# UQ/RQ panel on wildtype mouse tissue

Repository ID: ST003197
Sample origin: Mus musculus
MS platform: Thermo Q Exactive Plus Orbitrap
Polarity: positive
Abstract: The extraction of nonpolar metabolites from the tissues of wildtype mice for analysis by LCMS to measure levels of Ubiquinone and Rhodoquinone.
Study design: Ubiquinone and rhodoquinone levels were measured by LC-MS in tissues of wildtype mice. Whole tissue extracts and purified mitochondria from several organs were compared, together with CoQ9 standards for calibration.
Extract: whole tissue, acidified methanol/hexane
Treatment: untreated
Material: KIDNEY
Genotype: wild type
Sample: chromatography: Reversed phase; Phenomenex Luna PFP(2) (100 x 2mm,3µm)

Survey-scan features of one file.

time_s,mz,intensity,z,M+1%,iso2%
1,746.563,4.4e4,-,-,-
2,820.615,2.0e4,-,-,-
2,758.229,2.3e4,-,-,-
2,746.524,4.3e4,1,64,-
2,746.552,4.2e4,-,-,-
2,913.587,2.0e4,-,-,-
2,850.475,1.9e4,-,-,-
3,796.552,3.2e4,-,-,-
3,866.451,1.9e4,-,-,-
3,820.603,1.8e4,-,-,-
3,830.554,1.9e4,-,-,-
4,811.622,3.2e4,-,-,-
5,902.594,1.9e4,-,-,-
6,830.548,2.1e4,-,-,-
6,876.550,2.8e4,-,-,-
6,805.568,1.9e4,-,-,-
6,931.520,1.8e4,-,-,-
6,747.557,2.2e4,-,-,-
7,892.489,1.7e4,-,-,-
7,811.612,3.8e4,-,-,-
7,913.576,2.1e4,-,-,-
8,885.545,2.2e4,-,-,-
8,883.520,1.8e4,-,-,-
8,931.534,1.9e4,-,-,-
8,815.535,4.5e4,-,-,-
8,820.604,2.0e4,-,-,-
9,902.569,2.0e4,-,-,-
9,805.565,2.1e4,-,-,-
10,866.455,1.9e4,-,-,-
10,815.536,4.4e4,-,-,-
10,850.482,1.9e4,-,-,-
10,892.495,1.9e4,-,-,-
10,820.614,1.8e4,-,-,-
10,900.568,1.9e4,-,-,-
10,815.709,6.1e4,-,-,-
10,817.587,2.1e4,-,-,-
11,883.529,2.3e4,-,-,-
12,930.616,2.1e4,-,-,-
12,892.477,2.1e4,-,-,-
12,781.574,2.7e4,-,-,-
12,880.603,2.1e4,-,-,-
12,907.624,2.8e4,-,-,-
13,883.519,1.9e4,-,-,-
13,882.494,1.8e4,-,-,-
13,900.555,2.0e4,-,-,-
13,820.598,1.8e4,-,-,-
14,913.573,1.9e4,-,-,-
14,883.532,2.2e4,-,-,-
14,779.574,2.2e4,-,-,-
15,931.520,2.5e4,-,-,-
16,747.574,2.1e4,-,-,-
16,858.510,2.1e4,-,-,-
16,900.571,2.2e4,1,33,-
16,930.617,2.0e4,-,-,-
16,840.562,1.9e4,1,67,-
17,900.554,2.0e4,-,-,-
17,934.543,1.8e4,1,53,-
17,746.564,4.9e4,-,-,-
17,830.506,2.4e4,-,-,-
17,829.563,2.2e4,-,-,-
18,788.500,2.1e4,-,-,-
18,747.568,1.9e4,-,-,-
18,771.560,1.9e4,-,-,-
18,830.491,2.4e4,-,-,-
18,866.460,1.9e4,-,-,-
19,850.468,1.8e4,-,-,-
19,931.518,1.9e4,-,-,-
20,892.471,1.9e4,-,-,-
21,858.511,2.2e4,-,-,-
21,931.528,2.5e4,-,-,-
21,746.564,5.2e4,1,41,-
21,880.603,2.5e4,-,-,-
22,882.486,2.0e4,-,-,-
22,900.570,1.9e4,-,-,-
22,830.500,3.2e4,-,-,-
23,839.561,1.7e4,-,-,-
23,792.312,1.7e4,-,-,-
24,747.587,1.8e4,-,-,-
24,831.514,1.7e4,-,-,-
24,913.573,1.7e4,-,-,-
25,850.478,1.7e4,-,-,-
26,839.552,2.1e4,-,-,-
26,860.527,2.1e4,-,-,-
26,883.533,2.5e4,-,-,-
26,900.555,1.9e4,-,-,-
26,855.584,2.3e4,-,-,-
26,852.530,1.7e4,-,-,-
26,831.513,1.9e4,-,-,-
27,877.541,2.2e4,-,-,-
27,876.530,3.5e4,-,-,-
27,930.618,2.2e4,-,-,-
28,885.554,2.9e4,-,-,-
28,883.543,2.6e4,-,-,-
28,907.621,3.6e4,-,-,-
28,893.497,1.8e4,-,-,-
28,880.597,3.3e4,-,-,-
28,672.523,2.1e4,-,-,-
28,642.513,1.9e4,1,48,-
28,821.595,1.8e4,-,-,-
29,609.526,3.3e4,-,-,-
29,644.495,2.6e4,-,-,-
29,842.560,2.0e4,-,-,-
29,706.578,1.9e4,-,-,-
29,610.623,1.9e4,-,-,-
29,817.583,5.6e4,-,-,-
29,856.586,5.3e4,1,41,-
29,954.783,4.3e4,1,64,-
29,620.440,4.1e4,1,39,-
29,792.868,3.9e4,-,-,-
29,745.558,3.8e4,-,-,-
29,605.548,3.2e4,-,-,-
29,900.747,3.2e4,1,58,-
29,731.542,3.0e4,-,-,-
29,822.611,2.7e4,-,-,-
29,839.566,2.7e4,-,-,-
29,688.521,2.6e4,1,61,-
29,886.758,2.5e4,-,-,-
29,723.511,2.4e4,-,-,-
29,800.564,2.4e4,-,-,-
29,757.558,2.4e4,-,-,-
29,801.680,1.9e4,-,-,-
29,616.459,1.9e4,-,-,-
29,792.251,5.5e4,-,-,-
29,902.762,3.9e4,1,49,-
29,792.311,3.8e4,-,-,-
29,678.480,2.9e4,1,56,-
29,890.593,2.9e4,-,-,-
29,879.578,2.7e4,-,-,-
29,729.567,2.4e4,-,-,-
29,768.846,2.4e4,-,-,-
29,900.554,2.4e4,-,-,-
29,917.573,2.0e4,1,73,-
29,792.164,1.7e4,-,-,-
29,797.585,3.0e4,-,-,-
29,885.549,2.7e4,-,-,-
29,768.265,2.5e4,-,-,-
29,902.571,2.4e4,-,-,-
29,833.442,2.0e4,-,-,-
29,768.320,1.8e4,-,-,-
29,838.555,5.8e4,-,-,-
29,876.530,3.7e4,1,49,-
29,634.451,3.4e4,1,60,-
29,884.534,1.8e4,-,-,-
29,861.540,1.8e4,-,-,-
29,892.478,3.0e4,-,-,-
29,913.588,2.5e4,-,-,-
29,863.565,2.3e4,-,-,-
30,883.530,2.2e4,-,-,-
30,631.558,1.8e4,-,-,-
30,846.469,3.4e4,1,48,-
30,860.522,2.3e4,-,-,-
30,882.477,2.2e4,-,-,-
30,954.789,1.9e4,-,-,-
30,830.502,4.4e4,-,-,-
30,785.599,3.7e4,-,-,-
31,831.519,2.2e4,-,-,-
31,856.561,2.0e4,-,-,-
31,902.591,2.1e4,-,-,-
31,859.532,3.1e4,-,-,-
31,931.516,2.2e4,-,-,-
31,883.540,2.2e4,-,-,-
31,855.567,2.2e4,-,-,-
31,884.547,1.8e4,-,-,-
32,900.555,1.8e4,-,-,-
34,627.202,2.1e4,1,37,-
35,809.584,1.9e4,-,-,-
36,746.584,2.5e4,-,-,-
36,931.519,2.1e4,1,53,-
36,858.524,2.5e4,-,-,-
36,846.465,2.1e4,-,-,-
36,882.510,2.0e4,-,-,-
37,822.459,1.9e4,-,-,-
37,820.593,1.8e4,-,-,-
37,832.252,1.8e4,-,-,-
37,833.592,2.1e4,-,-,-
38,884.539,1.8e4,-,-,-
38,763.551,5.9e4,-,-,-
38,892.476,3.0e4,1,60,-
38,792.249,2.4e4,-,-,-
38,831.510,2.2e4,-,-,-
38,741.529,6.5e4,-,-,-
38,820.604,2.2e4,-,-,-
38,722.508,2.4e4,-,-,-
38,830.502,3.8e4,-,-,-
38,840.545,2.9e4,-,-,-
38,620.438,2.0e4,-,-,-
38,829.558,2.0e4,-,-,-
38,625.518,4.6e4,-,-,-
39,692.525,5.1e4,-,-,-
39,772.531,3.9e4,-,-,-
39,882.480,1.9e4,-,-,-
39,809.603,6.6e4,-,-,-
39,701.538,4.8e4,-,-,-
39,885.553,2.3e4,-,-,-
39,863.574,1.9e4,-,-,-
39,746.577,4.6e4,-,-,-
39,705.588,4.9e4,-,-,-
39,728.553,3.3e4,-,-,-
39,787.603,4.7e4,-,-,-
39,820.609,2.2e4,-,-,-
39,626.520,2.1e4,-,-,-
39,839.550,2.0e4,-,-,-
39,860.522,1.9e4,-,-,-
40,716.526,6.1e4,1,45,-
40,623.503,3.6e4,-,-,-
40,731.591,1.8e4,-,-,-
40,765.532,4.3e4,-,-,-
40,755.545,4.2e4,-,-,-
40,884.539,2.0e4,-,-,-
40,815.693,6.7e4,-,-,-
40,747.568,1.9e4,-,-,-
40,878.579,2.3e4,-,-,-
40,866.469,1.9e4,-,-,-
41,869.472,1.9e4,-,-,-
41,820.606,2.6e4,1,36,-
41,856.525,2.5e4,-,-,-
41,853.515,1.8e4,-,-,-
41,840.541,2.9e4,-,-,-
41,876.520,2.8e4,-,-,-
41,822.461,2.7e4,-,-,-
41,850.486,1.8e4,-,-,-
42,753.563,5.0e4,-,-,-
42,846.468,2.8e4,-,-,-
42,779.573,2.4e4,-,-,-
42,885.557,2.0e4,-,-,-
42,747.568,1.8e4,-,-,-
42,892.476,2.8e4,-,-,-
43,785.598,3.7e4,-,-,-
43,863.563,2.1e4,-,-,-
43,732.547,5.1e4,-,-,-
43,890.597,2.8e4,-,-,-
44,929.589,5.4e4,-,-,-
44,880.601,3.4e4,-,-,-
44,930.615,2.9e4,-,-,-
44,902.566,2.6e4,1,42,-
44,789.634,6.5e4,-,-,-
44,883.527,1.8e4,-,-,-
44,876.534,3.3e4,-,-,-
44,680.480,3.1e4,-,-,-
44,733.559,2.4e4,-,-,-
45,855.579,2.3e4,-,-,-
45,846.479,2.2e4,-,-,-
45,925.514,5.1e4,-,-,-
45,856.567,2.4e4,-,-,-
45,731.598,1.8e4,-,-,-
45,817.586,2.4e4,-,-,-
45,820.590,2.2e4,-,-,-
45,900.570,2.1e4,-,-,-
45,816.561,4.4e4,-,-,-
45,831.520,4.0e4,-,-,-
45,927.519,1.9e4,-,-,-
45,844.523,2.1e4,-,-,-
46,878.582,2.4e4,-,-,-
46,833.439,3.2e4,-,-,-
46,756.558,2.8e4,-,-,-
46,858.519,2.6e4,-,-,-
46,832.241,2.1e4,-,-,-
46,890.579,1.8e4,-,-,-
46,829.554,2.6e4,-,-,-
46,869.486,2.2e4,-,-,-
46,798.536,1.8e4,-,-,-
47,828.548,5.5e4,-,-,-
47,773.534,2.0e4,-,-,-
47,768.321,2.3e4,-,-,-
48,839.546,2.0e4,-,-,-
48,874.493,1.9e4,1,60,-
48,883.537,1.9e4,-,-,-
48,880.578,1.9e4,-,-,-
48,824.477,1.8e4,-,-,-
49,731.593,2.2e4,-,-,-
49,731.615,2.0e4,-,-,-
49,846.475,2.0e4,-,-,-
50,768.778,4.6e4,-,-,-
50,769.846,2.4e4,-,-,-
50,830.518,4.2e4,-,-,-
50,858.518,3.0e4,-,-,-
50,890.601,2.3e4,-,-,-
50,931.527,2.2e4,-,-,-
50,860.531,1.7e4,-,-,-
51,880.604,2.5e4,-,-,-
51,829.553,3.0e4,-,-,-
51,892.479,2.0e4,-,-,-
51,823.475,2.4e4,-,-,-
51,863.574,1.9e4,-,-,-
51,830.532,4.4e4,-,-,-
51,840.543,3.8e4,-,-,-
51,933.537,2.5e4,-,-,-
51,858.531,3.0e4,-,-,-
52,840.553,3.7e4,1,44,-
52,785.597,3.0e4,-,-,-
52,831.520,2.0e4,-,-,-
52,823.478,2.4e4,-,-,-
52,717.532,2.1e4,-,-,-
52,809.582,6.3e4,-,-,-
52,858.512,2.8e4,-,-,-
52,792.310,1.7e4,-,-,-
52,792.250,2.0e4,-,-,-
52,693.525,2.3e4,-,-,-
53,846.480,1.8e4,-,-,-
53,858.526,3.0e4,-,-,-
53,798.544,2.3e4,-,-,-
53,892.492,1.9e4,-,-,-
53,730.563,2.7e4,-,-,-
53,789.477,2.3e4,-,-,-
53,769.849,2.1e4,-,-,-
53,688.579,2.2e4,-,-,-
53,839.532,2.1e4,-,-,-
53,860.520,1.8e4,-,-,-
53,856.530,3.4e4,-,-,-
54,885.548,2.7e4,-,-,-
54,769.330,2.5e4,-,-,-
54,839.548,2.0e4,-,-,-
54,855.571,2.2e4,-,-,-
54,830.537,4.2e4,-,-,-
54,785.593,2.8e4,-,-,-
54,878.564,1.9e4,-,-,-
55,931.525,1.9e4,-,-,-
55,747.572,1.7e4,-,-,-
55,854.573,4.5e4,-,-,-
55,785.600,3.4e4,-,-,-
55,709.505,2.8e4,-,-,-
55,880.583,1.8e4,-,-,-
56,876.524,2.9e4,-,-,-
56,846.471,1.8e4,-,-,-
56,833.589,3.5e4,-,-,-
56,665.466,4.1e4,-,-,-
56,769.331,2.5e4,-,-,-
56,934.537,1.7e4,-,-,-
57,880.605,2.6e4,-,-,-
57,798.534,2.0e4,-,-,-
57,831.547,2.1e4,-,-,-
57,880.582,2.1e4,-,-,-
57,857.532,2.3e4,-,-,-
58,765.540,3.2e4,-,-,-
58,747.572,2.1e4,-,-,-
58,758.232,2.7e4,-,-,-
58,830.545,3.9e4,-,-,-
58,785.524,2.0e4,-,-,-
58,890.602,2.2e4,-,-,-
59,856.527,4.0e4,-,-,-
59,798.541,2.2e4,-,-,-
60,874.488,2.2e4,-,-,-
60,815.534,6.3e4,-,-,-
60,820.610,2.5e4,-,-,-
60,933.542,2.3e4,-,-,-
60,688.518,1.8e4,-,-,-
61,722.504,2.2e4,-,-,-
61,858.525,3.4e4,-,-,-
61,815.695,6.4e4,-,-,-
61,874.493,2.0e4,-,-,-
61,839.524,2.4e4,-,-,-
62,839.543,2.4e4,-,-,-
62,858.517,3.6e4,-,-,-
62,831.548,2.5e4,-,-,-
62,736.573,1.7e4,-,-,-
62,880.594,1.8e4,-,-,-
62,797.576,1.8e4,-,-,-
63,890.601,2.5e4,-,-,-
63,765.535,3.3e4,-,-,-
63,833.589,2.8e4,-,-,-
63,874.485,2.4e4,-,-,-
63,831.547,2.3e4,-,-,-
63,892.494,1.7e4,-,-,-
63,817.590,2.5e4,-,-,-
64,830.547,4.4e4,-,-,-
64,644.495,2.6e4,-,-,-
64,855.576,2.3e4,-,-,-
64,855.570,2.1e4,-,-,-
64,769.446,5.4e4,-,-,-
64,709.511,2.0e4,-,-,-
65,880.605,2.6e4,-,-,-
65,815.535,6.1e4,-,-,-
65,747.584,1.9e4,-,-,-
65,870.487,1.7e4,-,-,-
65,831.566,2.6e4,-,-,-
65,857.528,2.4e4,-,-,-
65,779.566,3.0e4,-,-,-
65,736.587,2.1e4,-,-,-
66,839.548,2.0e4,-,-,-
66,859.532,3.0e4,-,-,-
66,654.550,1.7e4,-,-,-
67,880.582,2.0e4,-,-,-
67,708.504,3.5e4,-,-,-
67,769.446,6.1e4,-,-,-
67,890.603,2.5e4,-,-,-
67,839.527,2.0e4,-,-,-
67,931.524,1.8e4,-,-,-
67,758.235,2.7e4,-,-,-
67,822.465,4.9e4,-,-,-
67,869.475,3.7e4,-,-,-
67,831.554,3.0e4,-,-,-
68,858.516,4.0e4,-,-,-
68,880.608,2.4e4,-,-,-
68,736.586,2.2e4,-,-,-
68,839.549,1.9e4,-,-,-
68,787.612,4.2e4,-,-,-
69,769.332,3.4e4,-,-,-
69,859.532,2.7e4,-,-,-
69,855.585,2.0e4,-,-,-
69,874.486,2.5e4,1,63,-
